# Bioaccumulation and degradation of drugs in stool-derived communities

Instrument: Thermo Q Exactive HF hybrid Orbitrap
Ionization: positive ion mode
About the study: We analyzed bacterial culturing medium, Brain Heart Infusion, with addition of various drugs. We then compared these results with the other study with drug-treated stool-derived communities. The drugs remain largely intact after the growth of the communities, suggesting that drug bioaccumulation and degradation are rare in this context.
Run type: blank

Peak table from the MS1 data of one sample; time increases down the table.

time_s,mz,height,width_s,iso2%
31,271.094,1.4e5,5,-
31,145.954,3.4e5,18,-
31,227.091,3.3e5,3,-
31,96.962,1.9e5,15,-
31,191.164,1.7e5,4,-
31,110.519,1.7e5,16,-
31,114.965,1.6e5,6,-
31,409.820,1.2e5,2,-
31,395.246,1.2e5,4,-
31,312.053,2.9e5,2,-
31,663.454,1.6e5,67,-
31,96.972,1.2e5,6,-
31,144.950,1.2e5,8,-
32,99.014,4.3e5,3,-
32,99.513,3.0e5,13,-
32,292.139,2.9e5,5,-
32,170.985,2.2e5,27,-
32,468.280,1.7e5,3,-
32,182.962,1.6e5,20,-
32,392.191,1.4e5,4,-
32,153.011,1.3e5,11,-
32,94.065,1.1e5,4,-
32,172.005,6.8e5,3,-
32,325.048,5.5e5,3,-
32,212.037,4.9e5,2,-
32,195.123,4.4e5,25,-
32,284.021,3.3e5,2,-
32,111.055,2.5e5,20,-
32,95.974,2.2e5,21,-
32,111.985,1.8e5,12,-
32,314.850,1.7e5,16,-
32,378.176,1.6e5,3,-
32,224.988,1.5e5,14,-
32,98.962,1.5e5,18,-
32,163.075,1.4e5,11,-
33,360.930,8.1e5,3,-
33,228.007,3.8e5,19,-
33,401.957,3.0e5,3,-
33,152.995,2.8e5,9,-
33,236.149,2.6e5,6,-
33,76.040,2.5e5,117,-
33,429.952,2.2e5,3,-
33,182.022,2.1e5,16,-
33,261.006,2.0e5,2,-
33,111.522,2.0e5,8,-
33,107.518,2.0e5,12,-
33,155.994,1.9e5,5,-
33,277.165,1.5e5,2,-
33,336.165,1.5e5,8,-
33,270.042,3.3e5,2,-
33,501.882,2.8e5,3,-
33,126.074,2.7e5,18,-
33,143.981,1.9e5,7,-
33,190.978,1.9e5,10,-
33,256.175,1.9e5,7,-
33,116.082,1.8e5,7,-
33,190.119,6.7e5,3,-
33,181.993,3.1e5,13,-
33,202.996,2.6e5,17,-
33,233.138,2.2e5,4,-
33,212.100,2.2e5,3,-
33,158.972,1.5e5,17,-
33,344.228,1.5e5,9,-
34,183.032,2.8e5,10,-
34,151.097,2.5e5,20,-
34,336.803,2.4e5,11,-
34,196.048,2.3e5,8,-
34,170.118,1.8e5,71,-
34,357.823,1.8e5,15,-
34,98.014,1.8e5,9,-
34,112.076,1.6e5,4,-
34,133.061,1.4e5,17,-
34,113.071,1.4e5,3,-
34,341.924,4.7e5,20,-
34,537.535,4.3e5,27,-
34,77.999,2.3e5,7,-
34,300.921,2.2e5,10,-
34,205.017,1.9e5,9,-
34,313.929,1.9e5,19,-
34,182.970,1.6e5,13,-
34,222.016,1.4e5,16,-
34,90.009,1.1e5,5,-
35,109.023,6.5e5,20,-
35,182.995,5.1e5,19,-
35,433.819,3.8e5,13,-
35,99.014,3.8e5,3,-
35,80.021,3.5e5,5,-
35,64.016,3.4e5,18,-
35,125.082,2.1e5,10,-
35,175.983,1.9e5,2,-
35,63.998,1.8e5,3,-
35,221.968,1.5e5,3,-
35,400.822,1.4e5,5,-
35,218.976,1.3e5,2,-
35,507.750,1.1e5,11,-
35,82.229,9.5e4,10,-
35,365.903,2.6e5,3,-
35,217.977,2.0e5,3,-
36,110.522,8.6e5,3,-
36,182.977,5.1e5,8,-
